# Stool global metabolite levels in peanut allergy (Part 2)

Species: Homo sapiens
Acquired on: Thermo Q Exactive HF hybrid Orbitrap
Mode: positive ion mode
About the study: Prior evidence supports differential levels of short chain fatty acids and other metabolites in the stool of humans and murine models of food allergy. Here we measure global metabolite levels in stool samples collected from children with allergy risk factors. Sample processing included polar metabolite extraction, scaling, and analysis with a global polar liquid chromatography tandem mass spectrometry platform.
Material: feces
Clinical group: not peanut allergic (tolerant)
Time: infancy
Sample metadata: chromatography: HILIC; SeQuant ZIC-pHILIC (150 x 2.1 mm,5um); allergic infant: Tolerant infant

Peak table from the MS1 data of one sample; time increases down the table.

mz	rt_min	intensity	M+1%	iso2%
216.0981	8.62	3.5e5	-	-
331.2320	8.62	3.1e5	-	-
213.0990	8.62	2.8e5	-	-
167.0918	8.62	1.8e5	-	-
264.1579	8.62	1.5e5	-	-
261.1628	8.62	1.4e5	-	-
205.1192	8.62	1.4e5	-	-
408.1952	8.62	1.3e5	-	-
126.0555	8.65	4.2e5	-	-
153.0410	8.65	3.8e5	-	-
272.1225	8.65	3.0e5	14	-
156.0774	8.65	2.4e5	-	-
286.1744	8.65	1.5e5	-	-
200.1033	8.65	1.4e5	-	-
246.0953	8.67	1.7e5	-	-
90.0557	8.67	1.5e5	-	-
212.0646	8.67	1.4e5	-	-
267.1075	8.69	7.0e5	15	-
127.0757	8.69	4.2e5	-	-
133.0613	8.69	2.6e5	-	-
200.1766	8.69	2.3e5	-	-
236.1482	8.69	2.1e5	-	-
449.1694	8.69	2.0e5	-	-
286.1773	8.69	1.6e5	-	-
182.0677	8.72	5.1e5	-	-
174.1132	8.72	2.6e5	-	-
145.0612	8.72	2.1e5	-	-
386.2302	8.72	1.5e5	-	-
264.1611	8.72	1.5e5	-	-
127.0249	8.74	8.6e5	9	-
162.1129	8.74	3.0e5	-	-
234.0965	8.74	2.8e5	-	-
216.0989	8.74	2.1e5	-	-
256.1279	8.74	1.9e5	-	-
234.0783	8.74	1.8e5	-	-
386.2262	8.74	1.5e5	-	-
197.0527	8.74	1.4e5	-	-
447.2184	8.77	4.9e5	18	-
158.0452	8.77	3.9e5	-	-
257.1254	8.77	2.6e5	-	-
188.0925	8.77	2.6e5	-	-
131.0456	8.77	2.4e5	-	-
449.2346	8.77	1.9e5	-	-
246.0963	8.77	1.6e5	-	-
248.0582	8.77	1.5e5	-	-
141.0662	8.77	1.4e5	-	-
203.1032	8.79	5.9e5	-	-
447.2140	8.79	5.4e5	16	-
257.1229	8.79	2.8e5	-	-
188.0920	8.79	2.7e5	-	-
449.1647	8.79	2.4e5	-	-
139.0183	8.79	2.2e5	-	-
225.1204	8.79	2.0e5	-	-
118.0500	8.79	1.7e5	-	-
197.0542	8.79	1.7e5	-	-
423.2180	8.79	1.7e5	-	-
621.2956	8.79	1.4e5	-	-
448.2172	8.79	1.3e5	-	-
127.0771	8.82	8.0e5	7	-
231.0986	8.82	2.4e5	-	-
221.1141	8.82	2.3e5	-	-
194.1032	8.82	1.6e5	-	-
126.7107	8.82	1.6e5	-	-
127.1021	8.82	1.5e5	-	-
127.3916	8.82	1.5e5	-	-
256.1303	8.82	1.4e5	-	-
325.1489	8.84	7.5e5	14	-
139.0507	8.84	3.5e5	-	-
225.1180	8.84	3.3e5	19	-
189.0739	8.84	2.9e5	-	-
167.0919	8.84	2.7e5	-	-
100.0399	8.84	2.6e5	-	-
173.0923	8.84	2.5e5	-	-
118.0505	8.84	2.4e5	-	-
182.1026	8.84	1.9e5	-	-
131.0819	8.84	1.7e5	-	-
126.0556	8.84	1.5e5	-	-
166.0868	8.84	1.4e5	-	-
217.0695	8.84	1.4e5	-	-
127.0761	8.86	7.5e5	-	-
184.0608	8.86	5.5e5	-	-
449.2288	8.86	2.5e5	-	-
221.1121	8.86	2.1e5	-	-
234.0758	8.86	1.4e5	-	-
248.0599	8.86	1.4e5	-	-
199.0694	8.88	8.8e5	-	-
325.1518	8.88	7.2e5	14	-
169.0976	8.88	1.9e5	-	-
158.0455	8.88	1.8e5	-	-
187.0577	8.88	1.7e5	-	-
164.0673	8.88	1.6e5	-	-
134.0815	8.88	1.5e5	-	-
206.0449	8.91	7.1e5	-	-
160.0973	8.91	6.5e5	-	-
203.1033	8.91	3.9e5	-	-
231.0964	8.91	2.7e5	-	-
152.0571	8.91	2.0e5	-	-
174.1133	8.91	2.0e5	-	-
131.0834	8.91	2.0e5	-	-
213.1242	8.91	1.9e5	-	-
214.0898	8.91	1.8e5	-	-
361.2461	8.91	1.4e5	-	-
314.1726	8.91	1.3e5	-	-
306.1642	8.93	3.6e5	-	-
215.1764	8.93	3.1e5	-	-
247.1275	8.93	2.5e5	-	-
187.0586	8.93	1.5e5	-	-
321.1645	8.93	1.4e5	-	-
202.1084	8.93	1.3e5	-	-
130.0592	8.95	8.2e5	-	-
277.1768	8.95	6.1e5	-	-
306.1672	8.95	2.8e5	-	-
189.1239	8.98	6.1e5	-	-
247.1301	8.98	2.4e5	-	-
139.0183	8.98	2.3e5	-	-
276.1567	8.98	1.9e5	-	-
214.0832	8.98	1.8e5	-	-
190.0830	8.98	1.6e5	-	-
328.1516	8.98	1.6e5	-	-
352.1773	8.98	1.4e5	-	-
131.0838	9.00	4.8e5	-	-
118.1094	9.00	4.2e5	-	-
276.1537	9.00	2.6e5	-	-
214.0812	9.00	1.8e5	-	-
342.1413	9.00	1.6e5	-	-
354.2827	9.00	1.4e5	-	-
328.1483	9.00	1.4e5	-	-
351.1774	9.02	7.5e5	12	-
215.1745	9.02	2.9e5	-	-
341.1721	9.02	1.8e5	-	-
227.1148	9.02	1.6e5	-	-
447.1610	9.02	1.4e5	-	-
118.1098	9.04	8.0e5	-	-
129.7345	9.04	2.5e5	-	-
130.4400	9.04	2.2e5	-	-
198.0880	9.04	1.6e5	-	-
124.0874	9.04	1.4e5	-	-
351.1744	9.06	7.8e5	-	-
113.0350	9.06	6.2e5	-	-
425.1742	9.06	3.5e5	11	-
227.1126	9.06	1.9e5	-	-
130.4389	9.06	1.4e5	-	-
207.1051	9.06	1.4e5	-	-
288.2043	9.06	1.3e5	-	-
118.1329	9.06	1.3e5	-	-
262.1021	9.06	1.3e5	-	-
222.0440	9.08	3.0e5	-	-
222.0420	9.08	2.9e5	-	-
118.0996	9.08	1.8e5	-	-
447.1564	9.08	1.7e5	-	-
306.1166	9.08	1.7e5	-	-
259.1638	9.08	1.5e5	-	-
361.2463	9.08	1.5e5	-	-
118.0628	9.10	8.0e5	5	-
339.1745	9.10	4.1e5	22	-
171.1132	9.10	3.3e5	-	-
342.1378	9.10	2.0e5	-	-
123.0406	9.10	1.9e5	-	-
130.0323	9.10	1.7e5	-	-
163.1333	9.10	1.7e5	-	-
306.1201	9.10	1.5e5	-	-
119.0838	9.12	3.8e5	-	-
295.1278	9.12	2.0e5	-	-
318.1640	9.12	1.4e5	-	-
240.1099	9.14	7.9e5	12	-
144.9826	9.14	2.7e5	-	-
361.2424	9.14	2.4e5	-	-
144.0660	9.14	2.3e5	-	-
123.0970	9.14	2.2e5	-	-
425.1784	9.14	2.2e5	-	-
260.1982	9.14	2.2e5	-	-
288.2013	9.14	1.7e5	-	-
278.1218	9.14	1.4e5	-	-
135.1019	9.17	8.9e5	-	-
261.1433	9.17	7.7e5	-	-
240.1079	9.17	6.5e5	-	-
77.0919	9.17	4.8e5	-	-
187.1083	9.17	4.7e5	-	-
277.0906	9.17	4.4e5	-	-
339.1778	9.17	4.2e5	21	-
152.1285	9.17	4.1e5	-	-
262.1383	9.17	3.7e5	-	-
272.1351	9.17	3.0e5	-	-
522.2321	9.17	2.6e5	-	-
264.1090	9.17	2.6e5	-	-
447.2186	9.17	2.4e5	-	-
215.1018	9.17	2.3e5	-	-
260.1255	9.17	2.2e5	-	-
260.1954	9.17	2.1e5	-	-
144.1023	9.17	2.0e5	-	-
159.1132	9.17	2.0e5	-	-
260.1226	9.17	1.9e5	-	-
148.0972	9.17	1.8e5	-	-
114.0665	9.17	1.7e5	-	-
372.1852	9.17	1.6e5	-	-
214.0895	9.17	1.6e5	-	-
103.1236	9.17	1.5e5	-	-
282.1069	9.17	1.4e5	-	-
231.1690	9.17	1.4e5	-	-
250.1388	9.20	8.1e5	11	-
118.1104	9.20	5.6e5	13	-
247.1106	9.20	5.5e5	26	-
262.1409	9.20	3.9e5	-	-
277.0879	9.20	3.8e5	-	-
272.1324	9.20	3.2e5	-	-
264.1063	9.20	2.6e5	-	-
134.0580	9.20	2.5e5	-	-
130.0511	9.20	1.9e5	-	-
158.0446	9.20	1.7e5	-	-
84.0449	9.20	1.6e5	-	-
231.1714	9.20	1.4e5	-	-
116.0480	9.20	1.4e5	-	-
117.7820	9.20	1.4e5	-	-
262.0914	9.20	1.4e5	-	-
177.1060	9.20	1.3e5	-	-
118.3923	9.20	1.3e5	-	-
171.1495	9.20	1.3e5	-	-
292.1515	9.20	1.3e5	-	-
497.1955	9.20	1.3e5	-	-
250.1406	9.22	8.6e5	10	-
118.0640	9.22	5.9e5	-	-
215.1039	9.22	2.5e5	-	-
158.0452	9.22	2.5e5	-	-
102.0556	9.22	1.6e5	-	-
201.1607	9.22	1.5e5	-	-
164.0747	9.24	1.7e5	-	-
198.1971	9.24	1.4e5	-	-
497.2008	9.24	1.3e5	-	-
186.0767	9.26	6.1e5	-	-
244.1304	9.26	3.0e5	16	-
150.0587	9.26	2.1e5	-	-
506.2322	9.26	2.1e5	-	-
134.0583	9.26	2.1e5	-	-
294.1166	9.26	2.1e5	-	-
130.0506	9.26	1.9e5	-	-
174.1129	9.26	1.8e5	-	-
302.2091	9.26	1.6e5	-	-
392.1640	9.26	1.4e5	-	-
345.2266	9.26	1.4e5	-	-
224.0577	9.26	1.3e5	-	-
184.0603	9.29	3.4e5	-	-
144.9826	9.29	2.7e5	-	-
294.1196	9.29	2.5e5	-	-
224.0597	9.29	1.9e5	-	-
506.2381	9.29	1.8e5	-	-
282.1097	9.29	1.6e5	-	-
188.0923	9.29	1.6e5	-	-
201.1590	9.29	1.3e5	-	-
248.1250	9.31	5.4e5	-	-
118.0756	9.31	5.3e5	-	-
203.1018	9.31	5.0e5	18	-
213.0992	9.31	3.4e5	-	-
133.0882	9.31	2.5e5	-	-
331.2243	9.31	2.3e5	-	-
507.2354	9.31	2.2e5	-	-
86.0972	9.31	1.9e5	-	-
216.0968	9.31	1.7e5	-	-
204.1223	9.31	1.5e5	-	-
393.1782	9.31	1.3e5	-	-
303.1170	9.31	1.3e5	-	-
248.1227	9.33	4.5e5	16	-
184.0612	9.33	3.0e5	-	-
139.0183	9.33	3.0e5	-	-
204.1238	9.33	2.8e5	-	-
133.0326	9.33	2.6e5	-	-
302.2057	9.33	1.7e5	-	-
317.2201	9.33	1.4e5	-	-
299.1695	9.33	1.4e5	-	-
345.2225	9.33	1.3e5	-	-
218.1125	9.36	4.8e5	18	-
228.0333	9.36	3.3e5	-	-
200.1028	9.36	2.8e5	-	-
171.1124	9.36	2.4e5	-	-
173.0553	9.36	2.2e5	-	-
507.2406	9.36	1.8e5	-	-
224.1126	9.36	1.6e5	-	-
215.1381	9.38	5.4e5	-	-
122.0600	9.38	3.5e5	-	-
308.6792	9.38	3.4e5	38	-
228.0314	9.38	3.1e5	-	-
331.2206	9.38	3.1e5	-	-
123.0408	9.38	2.8e5	-	-
116.0255	9.38	2.4e5	-	-
188.0925	9.38	1.8e5	-	-
327.1598	9.38	1.6e5	-	-
165.0548	9.38	1.5e5	-	-
157.0612	9.41	6.1e5	-	-
215.1397	9.41	5.3e5	-	-
337.1588	9.41	5.0e5	24	-
186.0765	9.41	4.0e5	-	-
132.0658	9.41	3.9e5	-	-
115.7742	9.41	2.8e5	-	-
156.0770	9.41	1.6e5	-	-
115.7974	9.41	1.5e5	-	-
201.0869	9.41	1.5e5	-	-
116.3455	9.41	1.3e5	-	-
248.1479	9.41	1.3e5	-	-
218.1142	9.43	8.8e5	-	-
337.1621	9.43	4.5e5	27	-
204.1415	9.43	4.3e5	-	-
202.0710	9.43	4.1e5	-	-
231.1329	9.43	3.9e5	-	-
308.6825	9.43	3.3e5	59	-
327.1567	9.43	2.3e5	-	-
282.1169	9.43	1.8e5	-	-
117.0683	9.46	6.7e5	-	-
75.0763	9.46	5.7e5	-	-
231.1348	9.46	4.1e5	-	-
290.1580	9.46	3.4e5	-	-
116.0579	9.46	2.6e5	-	-
157.0978	9.46	2.4e5	-	-
176.1286	9.46	2.4e5	-	-
121.0879	9.46	2.4e5	-	-
116.1166	9.46	2.2e5	-	-
116.0915	9.46	1.7e5	-	-
189.1696	9.46	1.7e5	-	-
164.0673	9.46	1.4e5	-	-
116.0841	9.48	3.2e5	-	-
189.0763	9.48	2.3e5	-	-
116.3681	9.48	2.0e5	-	-
240.0966	9.48	1.4e5	-	-
214.1194	9.50	3.9e5	-	-
290.1612	9.50	3.8e5	21	-
269.1509	9.50	3.0e5	-	-
122.1097	9.50	2.5e5	-	-
178.0716	9.50	2.3e5	-	-
347.2272	9.50	1.9e5	-	-
282.1200	9.50	1.6e5	-	-
204.0982	9.50	1.5e5	-	-
190.1208	9.50	1.4e5	-	-
211.1059	9.52	7.1e5	-	-
287.1251	9.52	1.9e5	-	-
321.2036	9.52	1.6e5	-	-
201.0878	9.52	1.5e5	-	-
137.0793	9.52	1.4e5	-	-
172.1335	9.52	1.4e5	-	-
269.1481	9.55	3.6e5	21	-
145.0976	9.55	3.1e5	-	-
182.0366	9.55	3.0e5	-	-
214.1176	9.55	2.9e5	-	-
126.0920	9.55	2.8e5	-	-
305.1329	9.55	2.5e5	-	-
287.1222	9.55	2.3e5	-	-
207.0981	9.55	1.8e5	-	-
147.0442	9.55	1.7e5	-	-
318.1315	9.55	1.6e5	-	-
321.2002	9.55	1.6e5	-	-
351.1245	9.55	1.5e5	-	-
389.7052	9.55	1.4e5	56	-
187.1083	9.58	4.2e5	-	-
216.0985	9.58	2.4e5	-	-
242.1569	9.58	2.3e5	-	-
190.1074	9.58	1.8e5	-	-
351.1282	9.58	1.4e5	-	-
524.1887	9.58	1.4e5	-	-
145.0614	9.58	1.3e5	-	-
123.0444	9.60	6.9e5	-	-
135.1020	9.60	5.4e5	-	-
256.1361	9.60	4.7e5	-	-
119.0496	9.60	3.1e5	-	-
218.1032	9.60	2.9e5	-	-
162.0765	9.60	2.9e5	-	-
147.0445	9.60	2.2e5	-	-
403.1734	9.60	2.0e5	-	-
91.0550	9.60	2.0e5	-	-
305.1358	9.60	2.0e5	-	-
183.0954	9.60	1.8e5	-	-
283.0886	9.60	1.7e5	-	-
178.1077	9.60	1.5e5	-	-
191.1052	9.60	1.5e5	-	-
262.1102	9.60	1.4e5	-	-
247.1646	9.60	1.3e5	-	-
328.1043	9.60	1.3e5	-	-
256.0827	9.62	3.0e5	-	-
403.1690	9.62	2.2e5	-	-
103.1236	9.62	1.8e5	-	-
142.0869	9.62	1.6e5	-	-
127.0508	9.62	1.6e5	-	-
250.0732	9.62	1.6e5	-	-
243.1099	9.62	1.4e5	-	-
283.0916	9.62	1.3e5	-	-
88.0765	9.62	1.3e5	-	-
259.1277	9.64	4.6e5	-	-
219.1348	9.64	3.3e5	-	-
207.0970	9.64	2.7e5	-	-
325.1520	9.64	1.7e5	-	-
349.1126	9.64	1.7e5	-	-
187.1445	9.64	1.4e5	-	-
231.1693	9.64	1.4e5	-	-
259.1300	9.66	4.6e5	-	-
277.0880	9.66	3.3e5	-	-
182.1255	9.66	2.4e5	-	-
219.1332	9.66	2.1e5	-	-
250.0756	9.66	1.8e5	-	-
280.1405	9.66	1.4e5	-	-
367.2205	9.66	1.3e5	-	-
256.0803	9.68	2.8e5	-	-
294.1827	9.68	1.8e5	-	-
247.1300	9.68	1.8e5	-	-
325.1488	9.68	1.7e5	-	-
